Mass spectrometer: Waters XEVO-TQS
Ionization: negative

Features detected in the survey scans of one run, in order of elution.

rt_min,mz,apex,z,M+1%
24.30,270.931,2.6e6,-,-
24.30,249.164,2.4e6,-,-
24.30,134.055,2.4e6,-,-
24.35,158.575,3.6e6,-,-
24.35,133.799,2.3e6,-,-
24.43,299.226,3.2e6,-,-
24.43,263.504,3.1e6,-,-
24.43,297.178,3.0e6,-,-
24.48,265.233,4.0e6,-,-
24.48,199.101,3.2e6,-,-
24.48,238.857,2.8e6,-,-
24.48,325.793,2.4e6,-,-
24.48,268.818,2.4e6,-,-
24.52,237.385,3.8e6,-,-
24.52,220.996,3.3e6,-,-
24.57,275.028,3.5e6,-,-
24.57,242.314,2.8e6,-,-
24.57,292.697,2.7e6,-,-
24.61,159.216,3.8e6,-,-
24.61,175.093,3.7e6,-,-
24.61,150.957,2.9e6,-,-
24.65,325.601,3.3e6,-,-
24.65,172.980,3.3e6,-,-
24.65,286.295,3.2e6,-,-
24.65,213.057,2.6e6,-,-
24.70,239.177,3.2e6,-,-
24.70,242.250,3.0e6,-,-
24.74,248.780,2.4e6,-,-
24.79,233.031,3.3e6,-,-
24.79,174.645,2.4e6,-,-
